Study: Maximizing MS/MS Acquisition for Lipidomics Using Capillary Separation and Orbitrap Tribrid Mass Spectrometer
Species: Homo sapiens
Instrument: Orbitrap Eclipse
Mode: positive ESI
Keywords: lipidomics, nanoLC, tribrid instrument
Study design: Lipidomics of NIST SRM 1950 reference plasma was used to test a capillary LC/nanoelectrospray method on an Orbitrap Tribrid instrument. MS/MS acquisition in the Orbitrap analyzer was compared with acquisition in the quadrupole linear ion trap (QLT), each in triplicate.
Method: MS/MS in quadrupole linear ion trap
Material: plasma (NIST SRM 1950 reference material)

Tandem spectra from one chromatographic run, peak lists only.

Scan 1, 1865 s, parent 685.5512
97.1030 (3), 137.0650 (2), 184.0661 (19), 202.0540 (3), 225.0540 (7), 240.0541 (3), 272.1141 (3), 284.1851 (4), 341.0110 (3), 342.0591 (5), 356.0440 (6), 358.9360 (8), 359.9580 (8), 430.1530 (5), 538.1301 (3), 570.5911 (100), 571.0790 (6), 571.3870 (4)

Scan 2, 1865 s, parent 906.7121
86.0200 (11), 104.0481 (5), 124.9881 (3), 156.8301 (2), 184.0280 (100), 185.1070 (30), 186.0910 (31), 187.1031 (4), 305.7760 (3), 597.2700 (3), 605.3310 (5), 628.5680 (4), 629.5310 (6), 669.3920 (2), 784.7420 (2)

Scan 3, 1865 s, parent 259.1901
55.0020 (61), 56.9850 (63), 94.9281 (49), 97.1070 (40), 99.0411 (99), 101.0210 (100), 111.0010 (42), 123.0540 (95), 128.9900 (97), 143.0680 (49), 147.1671 (41), 149.0730 (54), 160.9960 (56), 175.0870 (62), 177.0750 (42), 199.0881 (50), 217.1190 (62), 241.0810 (70)

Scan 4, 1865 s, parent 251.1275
56.9880 (12), 58.9670 (100), 95.0961 (12), 98.9410 (23), 107.1120 (4), 109.1111 (4), 120.0511 (9), 135.0210 (4), 148.9870 (27), 153.0710 (9), 174.9711 (4), 177.0970 (5), 191.1470 (3), 193.0330 (3), 195.1210 (4), 205.1510 (4), 215.1311 (4), 233.0760 (12)

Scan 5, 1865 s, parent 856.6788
86.0460 (9), 125.0081 (3), 147.0291 (6), 184.0201 (100), 651.5430 (4), 673.5790 (41), 797.5391 (15)

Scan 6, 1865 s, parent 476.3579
73.0260 (11), 91.0290 (7), 117.0930 (6), 149.0181 (47), 167.0381 (44), 221.0430 (77), 225.0031 (82), 227.0290 (16), 239.0780 (100), 281.0670 (20), 285.0440 (6), 295.0150 (70), 299.0830 (77), 313.1050 (13), 339.2030 (6), 355.1090 (14), 369.0951 (88), 381.4030 (21)

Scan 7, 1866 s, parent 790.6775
86.0970 (5), 184.0461 (100), 185.0340 (29), 186.0540 (12), 666.6461 (14), 731.5690 (2), 790.6660 (11)

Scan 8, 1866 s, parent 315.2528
54.9361 (35), 57.0190 (39), 69.0390 (20), 71.0510 (30), 81.0270 (41), 91.0911 (47), 92.0340 (22), 97.0820 (19), 111.0290 (19), 121.0590 (58), 139.1490 (100), 148.9740 (44), 151.0330 (16), 185.0760 (29), 187.1261 (15), 203.0910 (99), 225.0470 (16), 225.9910 (34)

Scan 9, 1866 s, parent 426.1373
56.9880 (14), 70.9750 (16), 85.0131 (9), 88.1170 (7), 97.0261 (8), 101.0690 (39), 111.0500 (10), 184.1370 (11), 229.0181 (66), 247.2671 (10), 270.9710 (54), 332.0581 (10), 349.0040 (37), 355.3690 (41), 355.9131 (100), 383.9320 (25), 408.2650 (10), 420.4810 (8)

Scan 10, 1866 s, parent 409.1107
56.9970 (19), 69.0681 (10), 80.9290 (11), 83.0790 (10), 85.1171 (11), 111.1231 (12), 121.1101 (7), 123.0731 (7), 135.0750 (8), 137.1190 (7), 166.9930 (9), 228.9640 (100), 271.0750 (58), 349.0000 (10), 349.3140 (12), 352.7860 (8), 353.1570 (7), 373.1620 (12)

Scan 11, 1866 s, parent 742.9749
85.9650 (4), 184.0510 (100), 355.7661 (5), 383.4740 (4), 411.6811 (9), 426.7821 (5), 453.7141 (6), 468.7910 (7), 469.3170 (6), 495.8800 (13), 509.6030 (4), 510.7850 (13), 511.1650 (9), 524.8930 (4), 537.9351 (25), 619.6950 (11), 620.1050 (13), 700.8780 (8)

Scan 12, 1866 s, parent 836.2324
86.0721 (8), 167.0370 (3), 184.1140 (100), 185.1130 (17), 239.0660 (4), 300.0380 (3), 301.1060 (4), 301.9471 (4), 355.0120 (3), 356.1040 (5), 357.0431 (8), 358.0430 (8), 359.2100 (3), 653.5710 (7), 654.3231 (3), 654.7551 (22), 777.6281 (3), 778.6550 (17)

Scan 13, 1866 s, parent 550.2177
221.1060 (11), 222.0240 (11), 224.0000 (8), 225.9500 (9), 227.0500 (7), 239.0900 (12), 240.0470 (19), 241.0660 (12), 297.1350 (8), 297.9810 (7), 300.9760 (7), 356.7280 (26), 371.0560 (6), 384.7110 (100), 426.8250 (57), 468.8441 (33), 497.2560 (13), 510.8481 (9)

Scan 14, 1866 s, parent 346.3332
54.9520 (46), 56.9480 (94), 59.9550 (41), 61.0220 (36), 67.0160 (62), 69.0070 (100), 70.9710 (34), 79.0380 (36), 81.1020 (81), 82.9801 (79), 87.1061 (51), 93.1061 (45), 95.0540 (32), 99.0350 (72), 107.0950 (42), 121.0740 (77), 123.0530 (40), 135.1361 (45)

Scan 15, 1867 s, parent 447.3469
57.0460 (18), 70.9910 (34), 73.0050 (30), 73.9850 (17), 75.0900 (13), 85.0000 (23), 92.9900 (12), 99.0780 (10), 133.0390 (12), 149.0440 (100), 149.9441 (39), 151.0240 (12), 167.0070 (33), 199.0830 (16), 343.8560 (23), 361.1660 (10), 362.0581 (66), 430.2010 (20)

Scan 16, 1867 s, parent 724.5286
66.9740 (16), 91.0320 (20), 92.9870 (20), 119.1020 (19), 123.1340 (23), 146.9901 (67), 184.0270 (35), 210.1361 (17), 266.2890 (22), 361.3481 (100), 364.2340 (71), 423.1970 (15), 541.5950 (33), 583.6030 (19), 600.4570 (81), 601.2940 (20), 665.4061 (17), 668.3880 (15)

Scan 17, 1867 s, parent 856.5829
86.0270 (8), 146.9010 (11), 184.0630 (100), 511.4320 (3), 651.5390 (9), 673.2421 (2), 673.5941 (55), 674.4070 (3), 797.5750 (20)

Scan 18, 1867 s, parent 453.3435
56.9370 (7), 81.0620 (11), 95.0730 (32), 100.0121 (8), 108.9071 (12), 113.1391 (11), 141.9540 (10), 169.0841 (11), 177.0500 (12), 209.2560 (14), 210.1530 (55), 226.0970 (11), 227.0431 (17), 239.2471 (10), 336.2591 (13), 369.1810 (8), 410.9950 (8), 435.2291 (100)

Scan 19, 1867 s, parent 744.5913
183.9841 (100), 185.0260 (3), 265.2330 (3), 286.3011 (11), 587.6700 (14), 605.7040 (18)

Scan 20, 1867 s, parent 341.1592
54.9871 (18), 56.9251 (20), 69.0521 (7), 71.0120 (8), 73.0441 (66), 81.0580 (10), 83.0850 (5), 84.9850 (7), 90.9621 (60), 95.0090 (8), 97.0271 (5), 99.0971 (100), 109.0260 (5), 211.1860 (4), 269.1951 (6), 298.9090 (4), 324.9391 (18), 325.3340 (5)

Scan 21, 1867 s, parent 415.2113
71.0800 (3), 73.0740 (6), 91.1150 (4), 100.9880 (2), 110.9460 (3), 119.0520 (100), 120.0800 (66), 128.9790 (3), 133.0440 (4), 150.9880 (5), 151.8630 (2), 177.1730 (2), 202.0101 (4), 216.0390 (2), 255.1650 (4), 344.7301 (2), 345.6760 (5), 346.0740 (5)

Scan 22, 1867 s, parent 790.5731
86.0831 (5), 184.1010 (100), 185.0070 (23), 186.0421 (11), 666.7271 (14)

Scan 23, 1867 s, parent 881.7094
86.0801 (4), 125.0811 (2), 184.1541 (100), 185.0350 (31), 186.1100 (18), 186.9941 (3), 604.3740 (2), 604.7900 (2)

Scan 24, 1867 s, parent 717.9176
183.7760 (6), 184.1071 (100), 384.7231 (7), 386.9570 (5), 402.7520 (6), 428.8560 (13), 469.9671 (7), 485.6980 (5), 498.8900 (7), 512.9340 (20), 516.6880 (6), 521.8060 (5), 523.8410 (14), 544.8860 (5), 565.7370 (5), 566.0560 (6), 580.9050 (10), 607.9710 (9)

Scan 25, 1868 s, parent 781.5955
86.0611 (20), 87.0710 (2), 146.9530 (41), 147.8961 (3), 184.0670 (100), 185.0200 (14), 465.2270 (2), 575.5690 (4), 576.5731 (27), 597.6080 (13), 598.5720 (99), 599.1541 (2), 721.5861 (4), 722.5781 (60)

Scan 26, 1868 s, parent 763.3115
85.9970 (2), 184.0910 (100), 185.0430 (28), 186.0381 (17), 286.2480 (8)

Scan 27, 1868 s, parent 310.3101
56.9620 (26), 58.9211 (49), 69.1000 (19), 82.9261 (10), 85.0820 (7), 95.0440 (14), 101.1350 (100), 107.0700 (7), 109.0960 (15), 111.0370 (8), 121.1280 (9), 123.1281 (7), 148.9911 (9), 247.0491 (8), 265.2580 (14), 268.0740 (8), 275.3460 (17), 292.1810 (7)

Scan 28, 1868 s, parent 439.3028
57.0171 (6), 94.9980 (3), 102.0610 (2), 121.0320 (2), 327.1041 (88), 379.2450 (6), 383.2031 (100), 439.3090 (67)

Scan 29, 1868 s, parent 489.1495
72.9860 (29), 91.0580 (47), 104.9760 (100), 119.1480 (52), 121.0970 (18), 123.1031 (95), 167.1080 (26), 240.9231 (25), 254.8990 (17), 321.0480 (16), 328.0351 (32), 377.3210 (39), 400.9430 (48), 404.8400 (16), 411.0750 (68), 411.4001 (29), 418.9311 (85), 433.1640 (21)

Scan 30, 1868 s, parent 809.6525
86.0900 (9), 146.9740 (7), 184.0441 (100), 185.0390 (13), 604.6021 (4), 625.5980 (2), 626.6780 (58), 750.6220 (40)

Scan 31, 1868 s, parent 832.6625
86.1051 (6), 125.0190 (2), 146.9350 (3), 184.0211 (100), 651.6591 (14), 775.6201 (7)

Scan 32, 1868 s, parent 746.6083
86.0410 (3), 146.9541 (2), 184.0331 (100), 185.0870 (16), 286.2710 (3), 287.3110 (5), 588.5930 (7), 588.9180 (5), 606.6900 (15), 623.4910 (9)

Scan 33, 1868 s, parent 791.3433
184.1091 (15), 263.8900 (3), 264.3020 (100), 282.3210 (7), 315.3250 (2), 600.6420 (3), 612.6890 (10), 614.6281 (6), 630.7070 (5)

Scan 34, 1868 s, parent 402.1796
91.0810 (15), 99.0160 (100), 99.9970 (40), 129.0680 (12), 149.0060 (24), 166.9330 (18), 171.1310 (26), 185.0480 (12), 221.2540 (17), 222.1431 (38), 224.9491 (63), 225.9900 (74), 239.1171 (42), 240.0891 (49), 295.1230 (20), 296.0810 (72), 299.8980 (38), 314.1250 (24)

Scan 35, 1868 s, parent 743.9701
184.1770 (100), 185.1271 (16), 355.0401 (15), 384.8900 (13), 412.7920 (20), 427.8760 (25), 454.5580 (22), 454.9760 (22), 469.4700 (10), 469.7920 (10), 483.7990 (10), 496.8681 (32), 511.7250 (72), 525.8470 (10), 538.9340 (75), 578.8310 (21), 620.9611 (72), 702.0870 (13)

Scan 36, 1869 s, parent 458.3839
56.9170 (10), 81.0370 (5), 88.0780 (14), 109.1021 (15), 123.0470 (7), 127.1060 (100), 152.9561 (20), 180.9711 (35), 185.1240 (8), 199.0190 (23), 203.0061 (22), 203.8530 (7), 247.2031 (6), 308.3061 (56), 314.8760 (6), 315.3061 (10), 402.2020 (8), 441.3581 (5)

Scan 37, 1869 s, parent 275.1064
57.0160 (18), 71.0020 (19), 83.0500 (14), 105.0420 (100), 107.0640 (16), 109.1181 (34), 111.1101 (16), 123.1001 (32), 133.0551 (13), 137.0741 (16), 148.9420 (21), 163.1080 (18), 164.9851 (13), 173.0490 (19), 187.1940 (19), 197.0100 (48), 201.1180 (21), 257.2720 (44)

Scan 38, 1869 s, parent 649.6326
81.0010 (3), 252.2160 (8), 253.1980 (12), 264.2801 (100), 265.3330 (59), 265.8890 (3), 266.2660 (2), 282.2071 (14), 283.0740 (4), 284.1640 (2), 423.7610 (3), 465.8281 (3), 507.9140 (4), 550.0390 (4), 593.3670 (3), 601.5480 (2), 613.7531 (7), 631.7401 (17)

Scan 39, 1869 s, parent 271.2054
54.9781 (34), 56.9550 (53), 69.0150 (26), 71.0070 (27), 88.0370 (45), 95.0470 (31), 109.0370 (29), 121.0200 (19), 123.0511 (26), 130.0180 (60), 131.0230 (18), 142.1230 (100), 147.0410 (78), 173.1630 (27), 210.9390 (27), 225.1000 (19), 228.9590 (25), 253.0660 (29)

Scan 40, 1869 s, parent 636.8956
339.2361 (78), 353.3210 (49), 357.6671 (83), 385.9670 (37), 386.8351 (47), 428.7830 (63), 429.9781 (60), 442.6730 (43), 455.6780 (36), 470.7130 (59), 471.7630 (89), 485.9991 (89), 486.7951 (83), 497.9000 (36), 513.8571 (96), 555.7831 (38), 582.2941 (39), 602.5740 (100)

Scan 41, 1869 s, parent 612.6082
264.2540 (100), 265.1851 (3), 313.3391 (17), 339.3580 (14), 577.5780 (16)

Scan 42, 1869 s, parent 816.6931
86.1201 (5), 184.0220 (100), 185.0690 (23), 186.0630 (15), 636.6511 (3), 757.6080 (3)

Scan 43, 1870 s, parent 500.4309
58.9140 (3), 71.0540 (3), 74.0431 (100), 97.1171 (4), 120.9950 (3), 156.1031 (2), 185.0441 (3), 187.2360 (3), 203.0570 (14), 209.8920 (2), 234.1490 (2), 306.1211 (4), 345.3491 (3), 358.8230 (7), 384.8200 (2), 444.1291 (6), 458.0731 (2), 465.4221 (3)

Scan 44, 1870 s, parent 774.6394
70.9960 (2), 86.0400 (14), 125.1060 (3), 147.0201 (45), 184.0791 (100), 185.0130 (18), 186.0540 (3), 272.2041 (2), 314.3040 (25), 315.3200 (38), 474.3351 (4), 511.0630 (4), 570.6201 (34), 592.5811 (74), 634.6531 (8), 651.5370 (5), 716.5880 (47)

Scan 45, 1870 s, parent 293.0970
57.0170 (14), 59.0150 (9), 71.1011 (8), 81.0990 (13), 83.0631 (7), 101.0910 (83), 109.0721 (9), 123.0311 (100), 149.0130 (32), 163.1101 (7), 173.0090 (8), 180.9530 (6), 191.1550 (6), 193.0211 (8), 197.0770 (21), 204.9640 (6), 208.9370 (8), 237.0340 (10)

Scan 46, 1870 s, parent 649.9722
263.0661 (8), 264.2671 (100), 265.2070 (99), 371.8300 (9), 381.8371 (9), 423.7101 (15), 441.8990 (8), 465.8290 (10), 507.9860 (24), 522.7421 (31), 549.8330 (12), 550.1670 (10), 552.3301 (9), 581.9561 (13), 590.6541 (10), 601.7671 (12), 613.8510 (12), 631.6490 (21)

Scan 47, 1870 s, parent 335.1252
57.0090 (12), 69.0010 (13), 71.0790 (14), 80.9340 (12), 85.0640 (59), 95.0350 (25), 96.9530 (14), 109.1101 (12), 120.9490 (22), 123.1400 (23), 133.0650 (14), 135.0200 (20), 142.9960 (10), 148.9510 (100), 217.0430 (11), 271.2420 (14), 293.1731 (10), 316.9970 (28)

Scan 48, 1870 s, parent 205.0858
54.9080 (29), 57.0011 (34), 57.9160 (37), 86.9870 (47), 107.1211 (37), 119.0220 (31), 122.1070 (32), 123.0670 (31), 132.9261 (32), 148.9590 (29), 150.0350 (100), 160.0250 (47), 163.9280 (27), 164.9570 (61), 177.8480 (34), 178.1700 (30), 187.9860 (45), 190.9750 (36)

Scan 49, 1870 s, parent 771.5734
184.0860 (100), 185.0121 (16), 186.0741 (3), 262.1370 (3), 264.1760 (3), 612.6440 (24), 630.6721 (18), 647.5081 (4)

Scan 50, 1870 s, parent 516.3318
56.9780 (5), 68.9051 (4), 74.0020 (3), 88.1240 (7), 88.9970 (5), 94.9701 (5), 102.0870 (100), 104.0550 (3), 119.0220 (24), 127.1610 (9), 327.3281 (15), 355.1570 (15), 369.2291 (4), 404.1991 (5), 415.0291 (6), 444.9480 (3), 460.2660 (4), 481.3741 (3)

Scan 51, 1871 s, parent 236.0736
55.9450 (13), 57.0150 (35), 57.9361 (15), 76.9780 (13), 95.0640 (43), 101.9370 (4), 104.0450 (19), 104.9910 (9), 133.0340 (6), 134.9780 (7), 141.0260 (48), 159.0161 (4), 176.0931 (3), 178.9930 (8), 180.0110 (35), 200.2471 (3), 218.1790 (5), 219.0941 (100)

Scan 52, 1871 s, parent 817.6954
86.0910 (5), 184.0730 (100), 185.0771 (21), 186.0560 (12), 187.0850 (2), 634.5010 (4), 637.7360 (12), 655.6990 (4), 758.6340 (7)

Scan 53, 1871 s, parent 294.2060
54.9371 (3), 56.9180 (18), 101.0291 (10), 123.0051 (13), 124.0160 (8), 135.0960 (3), 157.0000 (7), 161.0840 (40), 164.1181 (6), 165.0430 (16), 171.0580 (5), 175.1090 (13), 179.1750 (8), 203.0440 (39), 220.0331 (3), 221.1230 (100), 233.2370 (3), 238.0190 (5)

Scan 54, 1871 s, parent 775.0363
184.0441 (49), 185.0970 (5), 201.9531 (2), 221.0300 (2), 314.3080 (58), 315.3470 (100), 426.0500 (5), 440.8521 (3), 467.8070 (9), 509.9450 (9), 513.7980 (6), 540.8720 (3), 541.8350 (7), 577.9500 (5), 592.5621 (5), 605.0220 (2), 714.9481 (3), 716.7550 (3)

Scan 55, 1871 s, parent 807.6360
86.1051 (6), 147.0080 (4), 184.0311 (100), 185.0721 (14), 624.5590 (17), 748.6210 (10), 807.6310 (11)

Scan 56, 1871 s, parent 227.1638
54.9291 (100), 57.0100 (5), 66.9841 (2), 69.0120 (6), 70.9631 (3), 72.9430 (18), 83.0841 (53), 85.0110 (3), 92.9810 (3), 94.9790 (5), 97.1150 (4), 99.0391 (3), 100.1120 (6), 107.1111 (3), 109.0810 (5), 123.1510 (2), 135.1150 (3), 209.1160 (6)

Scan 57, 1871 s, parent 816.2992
86.0851 (5), 184.0591 (100), 185.1151 (18), 186.1140 (13), 355.1200 (6), 358.9880 (2), 633.5621 (3), 636.6850 (12), 654.5991 (3), 757.5800 (2)

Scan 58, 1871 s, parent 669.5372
501.0060 (3), 501.3600 (12), 557.4561 (100), 613.0941 (3), 613.5920 (50), 651.5331 (2)

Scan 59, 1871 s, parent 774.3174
146.9151 (29), 183.9500 (41), 185.0700 (9), 315.2880 (16), 316.2760 (17), 384.7830 (15), 468.9240 (13), 510.9860 (23), 514.8181 (7), 542.9110 (16), 571.6201 (20), 578.9530 (16), 592.5341 (9), 593.5510 (42), 606.0280 (8), 652.6431 (100), 716.0120 (13), 717.5720 (24)

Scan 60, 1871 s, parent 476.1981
81.0290 (18), 88.0340 (27), 123.1031 (21), 141.9690 (100), 148.8740 (17), 202.1010 (32), 223.1410 (29), 225.0351 (26), 226.0090 (20), 226.9780 (28), 238.9980 (22), 239.9661 (27), 241.0000 (30), 296.2100 (17), 298.1081 (28), 301.1941 (21), 355.8890 (20), 372.0880 (49)

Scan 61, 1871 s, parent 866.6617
124.9180 (2), 146.8930 (5), 184.0790 (100), 185.1341 (4), 449.1600 (2), 598.5430 (9), 606.6590 (2), 683.6350 (5), 722.5170 (6), 749.4720 (2), 781.5350 (12), 807.4620 (6)

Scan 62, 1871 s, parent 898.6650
86.0900 (19), 94.9880 (2), 125.1070 (2), 146.9791 (12), 184.0271 (11), 599.5760 (3), 625.1291 (4), 642.3460 (3), 693.7050 (10), 715.2560 (3), 715.7100 (57), 813.6381 (2), 839.6721 (100), 840.4401 (3), 880.5430 (3)

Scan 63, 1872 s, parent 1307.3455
314.3040 (47), 372.9601 (12), 503.8081 (24), 504.2030 (85), 547.8320 (65), 548.1740 (100), 549.7700 (17), 633.3640 (18), 634.5690 (17), 687.2490 (14), 751.1581 (12), 774.3521 (12), 776.3960 (11), 778.4001 (22), 782.7061 (16), 787.1510 (15), 806.2090 (12), 807.6010 (12)

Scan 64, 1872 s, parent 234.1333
57.0061 (100), 68.9500 (3), 81.0910 (4), 93.0990 (3), 95.1140 (7), 107.0900 (4), 109.1381 (5), 119.0970 (3), 123.0660 (8), 133.0500 (3), 149.0291 (3), 159.0220 (3), 161.0550 (4), 175.1160 (6), 179.0721 (98), 189.1610 (3), 207.1280 (2), 217.0941 (6)

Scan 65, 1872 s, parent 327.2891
56.9450 (11), 71.0181 (7), 81.0771 (7), 84.9950 (9), 95.1030 (11), 98.9781 (100), 109.0540 (8), 123.0430 (5), 127.0261 (5), 137.0890 (8), 153.0370 (22), 171.0410 (6), 174.9330 (17), 229.1700 (10), 232.9641 (22), 251.0730 (14), 253.1610 (6), 309.1520 (8)

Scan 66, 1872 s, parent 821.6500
86.0500 (9), 146.9281 (4), 184.0630 (100), 185.0830 (14), 638.6121 (60), 639.1110 (4), 762.6021 (37), 821.6430 (11)

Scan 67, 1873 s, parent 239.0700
44.9231 (61), 56.9390 (45), 58.9671 (25), 68.9850 (19), 70.9250 (16), 72.9801 (44), 89.0200 (54), 91.0570 (81), 95.0330 (32), 97.0451 (16), 104.9990 (56), 109.0510 (23), 118.9971 (24), 123.1340 (26), 133.1160 (17), 137.0141 (15), 182.9860 (17), 221.1521 (100)

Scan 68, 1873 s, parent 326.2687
56.9361 (36), 58.9290 (100), 68.9681 (14), 71.0430 (28), 88.0351 (32), 89.0521 (18), 95.0940 (11), 96.9710 (8), 109.0400 (9), 116.9930 (13), 121.1250 (31), 165.0500 (23), 183.0971 (26), 210.0490 (7), 242.0880 (28), 291.1340 (11), 308.2230 (9), 309.1420 (9)

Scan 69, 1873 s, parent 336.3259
55.0511 (42), 67.0950 (31), 68.9311 (68), 71.0960 (56), 88.9260 (92), 95.0340 (76), 96.9770 (42), 108.9140 (69), 120.9680 (31), 123.0790 (41), 135.0911 (32), 138.9990 (32), 149.0090 (91), 161.1770 (31), 202.1910 (36), 259.2210 (39), 301.2910 (62), 319.3091 (100)

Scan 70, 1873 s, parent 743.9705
83.1101 (2), 97.1160 (3), 184.0450 (89), 184.8101 (9), 185.1560 (4), 264.2550 (17), 286.2791 (100), 286.7970 (4), 355.1271 (3), 364.0611 (4), 364.4060 (6), 513.8170 (5), 540.9600 (8), 586.6450 (38), 587.9920 (3), 604.7051 (38), 623.0500 (5)

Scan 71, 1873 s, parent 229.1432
54.9561 (19), 56.9940 (7), 66.9250 (5), 68.9931 (24), 83.0701 (8), 88.0581 (12), 93.1230 (4), 95.0960 (10), 99.0121 (4), 100.0620 (100), 108.0831 (10), 109.1010 (7), 114.0750 (16), 115.1510 (11), 123.0450 (4), 141.9841 (4), 150.9871 (5), 159.0180 (3)

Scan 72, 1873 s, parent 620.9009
236.1730 (2), 250.2460 (11), 262.2231 (100), 262.7511 (2), 264.3080 (17), 280.2721 (15), 282.2000 (3), 340.2881 (3), 412.7180 (3), 427.7600 (5), 454.8290 (6), 469.8011 (4), 496.9730 (6), 511.8430 (7), 538.8671 (8), 572.5751 (2), 584.5640 (4), 602.6871 (15)

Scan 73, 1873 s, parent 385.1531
72.9370 (25), 91.0010 (24), 149.0771 (24), 166.9610 (28), 221.0020 (27), 223.0670 (37), 225.0990 (55), 226.1230 (24), 227.0730 (100), 229.0580 (21), 238.8760 (18), 239.1990 (22), 241.0210 (53), 246.1181 (16), 298.0391 (15), 299.0150 (33), 300.9940 (27), 369.1841 (15)

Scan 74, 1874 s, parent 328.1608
56.9870 (9), 72.9751 (5), 85.1160 (5), 91.0380 (5), 95.0660 (4), 98.9910 (22), 107.0250 (4), 153.0551 (4), 221.0860 (77), 224.9940 (37), 226.9281 (10), 230.1970 (6), 233.0510 (5), 233.9990 (5), 238.2250 (5), 239.0070 (100), 272.1900 (3), 310.1951 (5)
